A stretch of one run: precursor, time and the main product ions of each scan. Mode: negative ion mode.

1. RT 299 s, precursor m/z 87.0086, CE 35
mz <- c(53.8315, 63.7736, 67.8757, 71.6996, 78.6093, 82.7138, 87.0084)
intensity <- c(0.571, 0.553, 0.618, 0.591, 0.579, 0.594, 1.000)

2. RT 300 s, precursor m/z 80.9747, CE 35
mz <- c(56.1971, 58.5685, 65.8842)
intensity <- c(1.000, 0.830, 0.838)

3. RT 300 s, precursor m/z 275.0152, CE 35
mz <- c(58.9332, 61.9881, 102.9482, 122.9258, 163.0370, 176.8823, 184.8766, 185.8838, 207.0275, 220.2543)
intensity <- c(0.198, 0.261, 0.302, 0.231, 1.000, 0.191, 0.280, 0.691, 0.408, 0.230)

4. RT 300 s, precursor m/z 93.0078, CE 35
mz <- c(56.2627, 66.9612, 67.8144, 81.0156)
intensity <- c(0.921, 0.991, 1.000, 0.838)

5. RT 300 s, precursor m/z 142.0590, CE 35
mz <- c(56.2765, 57.3438, 77.8378, 81.9069, 86.3288, 92.3763, 96.2048, 99.1925, 123.1658, 133.4722)
intensity <- c(0.858, 0.904, 0.806, 0.918, 0.842, 1.000, 0.915, 0.814, 0.858, 0.913)

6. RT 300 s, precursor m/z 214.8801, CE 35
mz <- c(61.9881, 84.9377, 122.8938, 125.8727, 149.9747, 149.9819, 149.9962, 150.0189, 186.8975)
intensity <- c(0.587, 0.154, 1.000, 0.159, 0.127, 0.161, 0.181, 0.162, 0.253)

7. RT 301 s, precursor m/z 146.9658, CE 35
mz <- c(61.9881)
intensity <- c(1.000)

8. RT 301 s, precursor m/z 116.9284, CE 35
mz <- c(66.0884, 73.0290, 99.9256, 116.9283)
intensity <- c(0.046, 0.206, 1.000, 0.747)

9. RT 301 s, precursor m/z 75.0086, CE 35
mz <- c(52.6228, 53.0539, 53.4095, 54.1151, 69.5858, 75.0085)
intensity <- c(0.122, 0.118, 0.119, 0.163, 0.124, 1.000)

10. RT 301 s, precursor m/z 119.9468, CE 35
mz <- c(56.7890, 61.9881, 70.5237)
intensity <- c(0.084, 1.000, 0.101)

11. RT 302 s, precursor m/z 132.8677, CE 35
mz <- c(70.0965, 81.0925, 87.0083, 96.8785, 132.8674)
intensity <- c(0.259, 0.285, 0.316, 0.304, 1.000)

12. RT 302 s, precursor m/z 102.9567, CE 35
mz <- c(56.2668, 61.4637, 64.0689, 70.2340, 96.4436)
intensity <- c(0.881, 0.725, 1.000, 0.740, 0.871)

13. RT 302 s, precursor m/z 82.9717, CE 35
mz <- c(56.8686, 64.0415, 65.2320, 65.8245, 76.2711, 77.7936)
intensity <- c(0.909, 0.914, 0.947, 0.894, 1.000, 0.805)

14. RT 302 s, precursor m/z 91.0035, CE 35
mz <- c(50.3962, 55.7096, 76.5212, 82.5498, 84.1944)
intensity <- c(0.970, 0.921, 0.970, 0.999, 1.000)

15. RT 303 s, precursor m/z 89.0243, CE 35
mz <- c(51.0474, 51.6228, 57.2834, 59.1815, 66.4582, 79.2803, 89.0242)
intensity <- c(0.112, 0.115, 0.117, 0.144, 0.126, 0.119, 1.000)

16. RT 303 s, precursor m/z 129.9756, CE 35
mz <- c(61.9881)
intensity <- c(1.000)

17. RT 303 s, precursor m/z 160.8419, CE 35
mz <- c(61.9452, 66.0531, 74.0152, 103.9890, 104.9860, 132.9805, 160.8418)
intensity <- c(0.179, 0.171, 0.162, 0.269, 0.264, 0.215, 1.000)

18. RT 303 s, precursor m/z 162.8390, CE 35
mz <- c(50.0329, 52.5892, 59.6472, 70.7402, 75.2077, 83.1455, 94.6215, 118.9920, 119.1845, 162.8385)
intensity <- c(0.121, 0.144, 0.150, 0.163, 0.149, 0.154, 0.147, 0.204, 0.140, 1.000)

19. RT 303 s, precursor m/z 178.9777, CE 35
mz <- c(66.9131, 73.9902, 87.8697, 90.9978, 109.0887, 134.9875)
intensity <- c(0.124, 0.097, 0.115, 0.877, 0.109, 1.000)

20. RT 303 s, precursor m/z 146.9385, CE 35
mz <- c(61.9881)
intensity <- c(1.000)

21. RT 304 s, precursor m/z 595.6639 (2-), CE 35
mz <- c(78.9587, 158.9254, 173.5541, 272.9569, 384.9832, 402.9948, 442.1943, 595.6625, 603.2623, 788.3312)
intensity <- c(0.341, 0.232, 0.112, 0.148, 0.099, 0.199, 0.126, 1.000, 0.145, 0.096)

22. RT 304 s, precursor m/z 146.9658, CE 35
mz <- c(61.9881)
intensity <- c(1.000)

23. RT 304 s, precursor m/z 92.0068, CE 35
mz <- c(59.1518, 73.5563, 73.7755)
intensity <- c(0.861, 0.849, 1.000)

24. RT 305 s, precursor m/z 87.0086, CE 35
mz <- c(60.0089, 60.4329, 62.1361, 63.4209, 64.3619, 64.7392, 64.8506, 78.5302, 84.6795, 87.0083)
intensity <- c(0.751, 0.789, 0.793, 0.901, 0.801, 0.766, 0.843, 0.872, 0.888, 1.000)

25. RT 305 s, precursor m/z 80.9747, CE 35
mz <- c(53.2305, 58.7362, 63.7721, 72.6589)
intensity <- c(1.000, 0.794, 0.927, 0.980)

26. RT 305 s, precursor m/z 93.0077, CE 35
mz <- c(57.0289, 61.0845, 82.9943, 85.9382)
intensity <- c(1.000, 0.971, 0.899, 0.920)

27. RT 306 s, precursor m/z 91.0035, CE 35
mz <- c(58.2591, 68.2264, 68.4496, 71.2607, 78.0167, 86.3660)
intensity <- c(0.795, 0.892, 0.939, 0.779, 1.000, 0.865)

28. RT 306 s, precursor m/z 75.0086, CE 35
mz <- c(51.5809, 54.9039, 57.1587, 62.4174, 69.2218, 75.0085)
intensity <- c(0.146, 0.176, 0.179, 0.142, 0.140, 1.000)

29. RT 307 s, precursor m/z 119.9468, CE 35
mz <- c(51.1078, 58.6119, 61.9881, 68.5722, 68.9583, 81.6997, 86.3751, 89.1267, 93.7220, 104.2771)
intensity <- c(0.079, 0.082, 1.000, 0.093, 0.083, 0.083, 0.097, 0.089, 0.094, 0.088)

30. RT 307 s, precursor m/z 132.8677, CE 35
mz <- c(56.1253, 68.5648, 79.5744, 87.0084, 113.4916, 114.1876, 132.8676)
intensity <- c(0.392, 0.406, 0.460, 0.545, 0.393, 0.463, 1.000)

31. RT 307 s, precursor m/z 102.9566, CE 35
mz <- c(56.3653, 61.1835, 64.2544, 89.5542, 96.5133)
intensity <- c(1.000, 0.943, 0.845, 0.852, 0.764)

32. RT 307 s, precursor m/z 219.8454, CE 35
mz <- c(50.0703, 77.0090, 86.6271, 95.4721, 98.4980, 108.4186, 111.2811, 173.5546, 180.7595, 200.7521)
intensity <- c(0.234, 0.238, 0.251, 0.274, 0.254, 0.242, 0.227, 1.000, 0.244, 0.257)

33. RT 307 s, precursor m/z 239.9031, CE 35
mz <- c(61.9254, 61.9878, 93.0026, 120.1299)
intensity <- c(0.764, 0.896, 0.942, 1.000)

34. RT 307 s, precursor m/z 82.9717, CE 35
mz <- c(54.1567, 56.2006, 57.9136, 59.4437, 64.8036)
intensity <- c(0.872, 1.000, 0.991, 0.981, 0.943)

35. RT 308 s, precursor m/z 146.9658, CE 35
mz <- c(61.9881)
intensity <- c(1.000)

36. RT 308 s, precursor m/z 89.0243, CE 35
mz <- c(51.6456, 58.0308, 59.0135, 86.8306, 89.0242)
intensity <- c(0.117, 0.107, 0.128, 0.110, 1.000)

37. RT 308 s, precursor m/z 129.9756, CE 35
mz <- c(61.9881)
intensity <- c(1.000)

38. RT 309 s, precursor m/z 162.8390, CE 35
mz <- c(51.9046, 61.9879, 66.9513, 118.9919, 162.8385)
intensity <- c(0.185, 0.301, 0.186, 0.186, 1.000)

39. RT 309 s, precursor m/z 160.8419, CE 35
mz <- c(54.2750, 58.6408, 62.9019, 91.0310, 109.7201, 112.3252, 116.3113, 135.5700, 139.5582, 160.8416)
intensity <- c(0.194, 0.203, 0.211, 0.206, 0.208, 0.183, 0.171, 0.184, 0.166, 1.000)

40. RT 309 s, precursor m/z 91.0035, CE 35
mz <- c(50.2791, 50.2907, 51.3024, 53.3526, 57.3550)
intensity <- c(0.832, 0.748, 0.786, 0.799, 1.000)

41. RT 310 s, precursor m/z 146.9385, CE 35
mz <- c(61.9881)
intensity <- c(1.000)

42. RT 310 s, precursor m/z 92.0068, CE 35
mz <- c(56.6782, 68.1592, 70.2642, 82.4773)
intensity <- c(0.854, 0.795, 0.886, 1.000)

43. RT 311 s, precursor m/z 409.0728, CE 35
mz <- c(61.9879, 64.0754, 150.0417, 155.8442, 170.9744, 171.9550, 192.0517, 324.0946, 371.2793, 381.4228)
intensity <- c(0.891, 0.328, 1.000, 0.295, 0.305, 0.323, 0.345, 0.409, 0.307, 0.310)

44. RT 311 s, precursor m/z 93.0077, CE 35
mz <- c(60.7060, 68.4887, 80.5391)
intensity <- c(1.000, 0.935, 0.912)

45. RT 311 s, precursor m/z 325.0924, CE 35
mz <- c(108.0196, 133.0153, 134.0182, 149.9891, 150.0419, 151.0390, 151.0452, 164.0572, 261.8902, 279.8566)
intensity <- c(0.082, 0.369, 0.098, 0.091, 1.000, 0.106, 0.437, 0.128, 0.102, 0.221)

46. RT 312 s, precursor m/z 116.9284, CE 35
mz <- c(59.1603, 61.2712, 62.5208, 70.5634, 73.0291, 83.8550, 89.7585, 99.9255, 100.2955, 116.9282)
intensity <- c(0.043, 0.043, 0.055, 0.044, 0.277, 0.047, 0.046, 1.000, 0.044, 0.813)

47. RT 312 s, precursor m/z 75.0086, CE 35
mz <- c(50.4582, 72.9806, 75.0085)
intensity <- c(0.144, 0.146, 1.000)

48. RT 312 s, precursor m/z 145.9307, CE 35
mz <- c(61.9879, 92.9931, 93.9501, 118.0795)
intensity <- c(1.000, 0.292, 0.332, 0.263)

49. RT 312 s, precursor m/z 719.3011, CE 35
mz <- c(57.0524, 61.9880, 76.9138, 145.8645, 188.8882, 221.0977, 303.2507, 368.6646, 404.9850, 719.2989)
intensity <- c(0.176, 0.307, 0.205, 0.207, 0.177, 0.211, 0.171, 0.212, 0.209, 1.000)

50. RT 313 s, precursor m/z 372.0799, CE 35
mz <- c(61.9881, 81.0508, 101.9404, 120.9259, 145.9303, 148.9861, 204.8600, 235.9249, 250.0451, 268.8411)
intensity <- c(1.000, 0.024, 0.070, 0.024, 0.076, 0.021, 0.021, 0.034, 0.025, 0.024)

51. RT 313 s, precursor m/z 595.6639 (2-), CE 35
mz <- c(78.9587, 111.0196, 158.9249, 173.5547, 272.9572, 384.9850, 402.9947, 595.6641, 603.2611, 788.3350)
intensity <- c(0.335, 0.104, 0.185, 0.148, 0.236, 0.104, 0.280, 1.000, 0.123, 0.094)

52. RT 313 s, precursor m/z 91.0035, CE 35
mz <- c(55.5423, 55.7445, 58.8269, 67.9636, 69.2989, 69.8756, 72.6621)
intensity <- c(0.750, 0.754, 0.773, 0.713, 0.709, 1.000, 0.768)

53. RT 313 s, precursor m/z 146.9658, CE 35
mz <- c(61.9881)
intensity <- c(1.000)

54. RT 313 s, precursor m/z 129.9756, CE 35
mz <- c(61.9881)
intensity <- c(1.000)

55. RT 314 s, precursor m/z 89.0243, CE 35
mz <- c(52.5600, 52.8652, 54.3952, 54.6106, 62.3335, 75.6606, 76.8041, 78.5405, 87.2490, 89.0241)
intensity <- c(0.122, 0.125, 0.121, 0.116, 0.117, 0.111, 0.129, 0.133, 0.149, 1.000)

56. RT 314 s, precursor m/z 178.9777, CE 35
mz <- c(58.0119, 90.9979, 134.9875, 152.8143)
intensity <- c(0.123, 0.989, 1.000, 0.137)

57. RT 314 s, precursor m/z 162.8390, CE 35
mz <- c(61.9880, 66.9180, 108.9313, 162.8389)
intensity <- c(0.466, 0.263, 0.217, 1.000)

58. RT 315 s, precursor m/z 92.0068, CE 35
mz <- c(60.1138, 60.8273, 66.8417, 68.0070, 81.3033)
intensity <- c(0.939, 0.954, 0.936, 1.000, 0.974)

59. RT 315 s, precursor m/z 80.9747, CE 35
mz <- c(50.1441, 61.8637, 64.2489, 68.4525, 71.6828, 79.0424)
intensity <- c(0.817, 0.914, 0.804, 0.749, 1.000, 0.796)

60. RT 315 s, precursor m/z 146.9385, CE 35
mz <- c(61.9881)
intensity <- c(1.000)

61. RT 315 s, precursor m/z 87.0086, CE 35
mz <- c(50.0909, 60.2782, 65.8420, 69.9330)
intensity <- c(0.853, 1.000, 0.827, 0.927)

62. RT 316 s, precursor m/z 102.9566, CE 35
mz <- c(56.2202, 57.5947, 58.3329, 68.5490, 87.2235, 96.7917)
intensity <- c(0.945, 1.000, 0.780, 0.974, 0.811, 0.967)

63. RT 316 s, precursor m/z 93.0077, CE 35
mz <- c(76.8387)
intensity <- c(1.000)

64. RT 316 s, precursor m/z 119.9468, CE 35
mz <- c(59.7224, 60.5361, 61.9881, 81.3194, 83.4083, 99.3706, 106.0307)
intensity <- c(0.081, 0.066, 1.000, 0.067, 0.085, 0.070, 0.082)

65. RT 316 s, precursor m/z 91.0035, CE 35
mz <- c(52.0510, 62.4798, 77.6838, 78.7492)
intensity <- c(0.851, 0.898, 0.953, 1.000)

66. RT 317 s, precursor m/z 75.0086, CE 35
mz <- c(50.3818, 51.7120, 52.6412, 57.2875, 62.3351, 65.3422, 71.1547, 73.2524, 75.0084)
intensity <- c(0.143, 0.140, 0.143, 0.179, 0.131, 0.134, 0.127, 0.139, 1.000)

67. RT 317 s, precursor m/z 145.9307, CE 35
mz <- c(56.7391, 60.1519, 60.8451, 61.9879, 78.6459, 91.4474)
intensity <- c(0.237, 0.230, 0.214, 1.000, 0.224, 0.241)

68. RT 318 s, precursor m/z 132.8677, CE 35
mz <- c(54.8105, 64.4546, 73.6475, 75.0994, 87.0080, 91.4520, 103.6703, 105.4746, 107.5818, 132.8674)
intensity <- c(0.322, 0.387, 0.342, 0.327, 0.341, 0.330, 0.366, 0.406, 0.332, 1.000)

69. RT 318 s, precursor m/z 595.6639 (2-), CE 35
mz <- c(78.9587, 158.9250, 173.5559, 272.9570, 384.9843, 402.9947, 595.6631, 603.2613, 788.3352, 848.9000)
intensity <- c(0.289, 0.213, 0.166, 0.138, 0.106, 0.237, 1.000, 0.100, 0.147, 0.080)

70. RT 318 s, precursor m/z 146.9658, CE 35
mz <- c(61.9881)
intensity <- c(1.000)

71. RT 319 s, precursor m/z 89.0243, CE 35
mz <- c(52.2913, 58.6323, 75.2702, 83.2644, 84.3141, 86.3862, 89.0241)
intensity <- c(0.103, 0.110, 0.110, 0.117, 0.110, 0.105, 1.000)

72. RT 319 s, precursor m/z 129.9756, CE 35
mz <- c(61.9881)
intensity <- c(1.000)

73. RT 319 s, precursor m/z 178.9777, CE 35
mz <- c(63.9404, 69.0651, 90.9979, 104.0456, 119.9823, 134.9877, 160.8053)
intensity <- c(0.124, 0.125, 1.000, 0.129, 0.140, 0.919, 0.136)

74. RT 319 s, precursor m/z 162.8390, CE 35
mz <- c(61.9879, 67.9186, 118.9923, 127.0168, 162.8388)
intensity <- c(0.252, 0.224, 0.212, 0.220, 1.000)

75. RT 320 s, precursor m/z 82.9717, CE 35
mz <- c(51.4116, 55.3272, 76.6656)
intensity <- c(0.900, 0.910, 1.000)

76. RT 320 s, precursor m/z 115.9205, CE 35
mz <- c(63.0259, 78.0257, 99.9254, 115.9202)
intensity <- c(0.407, 0.534, 1.000, 0.683)

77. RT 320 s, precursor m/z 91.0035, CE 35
mz <- c(50.1509, 57.8207, 69.2834, 72.8728, 84.2273)
intensity <- c(0.938, 0.942, 1.000, 0.900, 0.914)

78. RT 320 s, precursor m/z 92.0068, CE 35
mz <- c(51.4862, 53.6617, 57.0664, 63.0847, 66.4891, 74.4642, 76.5766, 81.7425)
intensity <- c(0.866, 1.000, 0.960, 0.907, 0.790, 0.872, 0.938, 0.920)

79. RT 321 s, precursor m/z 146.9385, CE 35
mz <- c(61.9881)
intensity <- c(1.000)

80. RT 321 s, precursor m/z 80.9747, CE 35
mz <- c(58.3596, 58.9221, 75.5605, 76.8048, 77.9298)
intensity <- c(0.784, 0.825, 1.000, 0.850, 0.836)

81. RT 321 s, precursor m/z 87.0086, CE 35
mz <- c(58.5932, 59.2701, 67.0077, 67.4666, 68.5538, 78.4065)
intensity <- c(1.000, 0.879, 0.770, 0.841, 0.922, 0.896)

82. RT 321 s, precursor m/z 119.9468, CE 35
mz <- c(50.2297, 58.7075, 61.9881, 67.9390, 98.7255, 99.2833, 106.3565)
intensity <- c(0.070, 0.068, 1.000, 0.073, 0.073, 0.085, 0.069)

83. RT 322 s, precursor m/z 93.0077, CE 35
mz <- c(50.6527, 53.1186, 55.1063, 56.1590, 57.5085, 75.1791, 87.0394)
intensity <- c(0.969, 0.949, 0.876, 0.940, 0.835, 0.938, 1.000)

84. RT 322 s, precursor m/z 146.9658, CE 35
mz <- c(61.9881)
intensity <- c(1.000)

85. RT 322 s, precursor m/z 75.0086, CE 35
mz <- c(52.4097, 52.6513, 65.3507, 67.8866, 72.9929, 75.0086)
intensity <- c(0.154, 0.161, 0.148, 0.207, 0.174, 1.000)

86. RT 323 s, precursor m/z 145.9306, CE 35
mz <- c(51.9278, 55.4044, 61.9879, 83.5612, 107.6420, 116.0796, 121.2993)
intensity <- c(0.366, 0.318, 1.000, 0.349, 0.336, 0.419, 0.354)

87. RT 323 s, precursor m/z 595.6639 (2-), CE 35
mz <- c(78.9588, 158.9251, 173.5438, 272.9567, 336.5505, 402.9955, 442.1960, 595.6635, 603.2639, 788.3290)
intensity <- c(0.344, 0.157, 0.214, 0.139, 0.096, 0.195, 0.117, 1.000, 0.191, 0.102)

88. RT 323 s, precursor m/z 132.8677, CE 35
mz <- c(52.2645, 54.1755, 70.0032, 80.2888, 85.8577, 87.0084, 122.7044, 129.6973, 132.8676)
intensity <- c(0.217, 0.197, 0.250, 0.242, 0.219, 0.309, 0.230, 0.271, 1.000)

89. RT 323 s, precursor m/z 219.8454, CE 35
mz <- c(84.8865, 99.9512, 105.0980, 213.0479)
intensity <- c(0.929, 1.000, 0.839, 0.967)

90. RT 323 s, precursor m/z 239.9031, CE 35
mz <- c(76.9739, 77.0867, 88.0438, 99.9637, 106.0444, 114.0075, 124.1351, 149.9890, 150.0043)
intensity <- c(0.765, 0.874, 0.746, 0.963, 1.000, 0.952, 0.842, 0.977, 0.951)

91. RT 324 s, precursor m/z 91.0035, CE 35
mz <- c(51.3632, 55.0422, 59.6840, 65.0370, 68.0516, 75.7001, 88.6583)
intensity <- c(0.824, 0.788, 0.846, 0.841, 0.877, 1.000, 0.875)

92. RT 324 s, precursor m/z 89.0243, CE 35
mz <- c(59.0134, 71.7909, 78.8647, 89.0241)
intensity <- c(0.174, 0.122, 0.130, 1.000)

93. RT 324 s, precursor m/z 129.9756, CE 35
mz <- c(61.9881)
intensity <- c(1.000)

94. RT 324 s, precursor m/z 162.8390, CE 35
mz <- c(57.9305, 61.9879, 98.9226, 149.1792, 152.8040, 162.8390)
intensity <- c(0.204, 0.179, 0.182, 0.228, 0.184, 1.000)

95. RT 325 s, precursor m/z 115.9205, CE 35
mz <- c(59.9218, 77.0539, 81.0548, 98.0243, 99.9254)
intensity <- c(0.492, 0.470, 0.485, 0.504, 1.000)

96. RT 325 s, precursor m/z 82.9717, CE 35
mz <- c(51.8800, 56.2306, 64.0265, 67.4777, 75.2784)
intensity <- c(0.657, 0.653, 0.872, 1.000, 0.777)

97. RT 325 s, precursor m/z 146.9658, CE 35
mz <- c(61.9881)
intensity <- c(1.000)

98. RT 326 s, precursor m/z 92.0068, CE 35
mz <- c(50.5517, 51.2712, 58.0171, 58.5766, 70.5000, 73.9315, 76.3622, 86.4587, 86.7385, 88.1430)
intensity <- c(1.000, 0.984, 0.896, 0.847, 0.906, 0.845, 0.949, 0.897, 0.867, 0.954)

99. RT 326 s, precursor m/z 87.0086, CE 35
mz <- c(52.0777, 56.4440, 64.0075, 75.9847)
intensity <- c(0.788, 0.693, 0.719, 1.000)

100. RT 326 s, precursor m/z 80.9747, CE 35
mz <- c(56.5191, 64.6035, 68.5691, 70.7322, 77.0481)
intensity <- c(0.794, 0.894, 0.757, 0.708, 1.000)

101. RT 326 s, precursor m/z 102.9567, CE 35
mz <- c(59.0652, 68.9449, 70.0738, 93.8620)
intensity <- c(0.841, 1.000, 0.803, 0.818)

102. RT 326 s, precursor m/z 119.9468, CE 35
mz <- c(52.0446, 61.9881, 62.8651, 94.7560, 99.9979, 103.5782)
intensity <- c(0.075, 1.000, 0.069, 0.089, 0.073, 0.068)

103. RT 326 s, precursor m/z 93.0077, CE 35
mz <- c(66.9916, 83.7482)
intensity <- c(1.000, 0.887)

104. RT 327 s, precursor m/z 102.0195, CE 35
mz <- c(54.3980, 57.7131, 59.6935, 69.5205, 80.5408)
intensity <- c(0.937, 0.880, 0.952, 0.934, 1.000)

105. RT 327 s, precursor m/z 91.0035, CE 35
mz <- c(64.9155, 65.8211, 69.0639, 76.1611, 80.7264, 85.6720)
intensity <- c(0.863, 0.876, 0.858, 0.943, 1.000, 0.899)

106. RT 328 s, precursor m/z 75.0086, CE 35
mz <- c(50.4685, 53.7316, 60.4774, 75.0085)
intensity <- c(0.155, 0.169, 0.184, 1.000)

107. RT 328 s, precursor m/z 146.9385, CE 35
mz <- c(61.9881)
intensity <- c(1.000)

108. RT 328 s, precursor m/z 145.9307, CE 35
mz <- c(50.1392, 50.7896, 56.6112, 61.9879, 63.1531, 70.1711, 77.1194, 126.3660, 129.4902, 129.6474)
intensity <- c(0.324, 0.317, 0.313, 1.000, 0.329, 0.336, 0.354, 0.310, 0.391, 0.394)

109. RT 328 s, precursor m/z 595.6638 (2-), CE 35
mz <- c(78.9589, 96.9691, 158.9250, 262.2779, 272.9577, 384.9833, 402.9939, 442.1935, 595.6633, 603.2645)
intensity <- c(0.397, 0.098, 0.230, 0.105, 0.110, 0.153, 0.230, 0.173, 1.000, 0.125)

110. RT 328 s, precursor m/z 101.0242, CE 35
mz <- c(50.7933, 57.0164, 63.9815)
intensity <- c(0.999, 0.912, 1.000)

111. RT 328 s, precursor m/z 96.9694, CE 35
mz <- c(74.3884, 78.9588, 79.9571, 81.5293, 82.4669)
intensity <- c(0.069, 1.000, 0.469, 0.062, 0.072)

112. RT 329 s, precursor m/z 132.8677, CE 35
mz <- c(54.0668, 67.0225, 102.0258, 126.0086, 132.8675)
intensity <- c(0.253, 0.295, 0.313, 0.256, 1.000)

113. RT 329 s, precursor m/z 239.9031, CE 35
mz <- c(110.0810, 139.1257, 147.0849, 148.0412, 149.9813, 149.9960, 152.9359, 161.8549, 168.0702, 198.8228)
intensity <- c(0.697, 0.649, 0.591, 0.614, 0.889, 1.000, 0.614, 0.641, 0.669, 0.669)

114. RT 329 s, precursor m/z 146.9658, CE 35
mz <- c(61.9881)
intensity <- c(1.000)

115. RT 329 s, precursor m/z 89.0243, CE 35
mz <- c(51.5931, 71.2655, 74.1764, 89.0242)
intensity <- c(0.201, 0.177, 0.166, 1.000)

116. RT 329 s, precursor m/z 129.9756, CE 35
mz <- c(61.9881)
intensity <- c(1.000)

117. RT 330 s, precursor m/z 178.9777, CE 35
mz <- c(60.9357, 63.9577, 79.9251, 80.0854, 81.9999, 90.9978, 134.9875, 144.8701, 164.9837, 168.8112)
intensity <- c(0.116, 0.117, 0.102, 0.116, 0.116, 1.000, 0.970, 0.114, 0.109, 0.110)

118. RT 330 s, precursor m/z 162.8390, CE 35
mz <- c(62.9174, 64.0314, 90.0991, 99.0939, 118.9923, 132.0428, 162.8389)
intensity <- c(0.153, 0.145, 0.168, 0.159, 0.177, 0.132, 1.000)

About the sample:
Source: Vibrio cholerae
Instrument: Thermo Fusion Orbitrap
Method: rp neg
Strain: N16961 background
Genotype: wild type
Material: bacterial cells
Sample: sample source: Bacterial origin
Title: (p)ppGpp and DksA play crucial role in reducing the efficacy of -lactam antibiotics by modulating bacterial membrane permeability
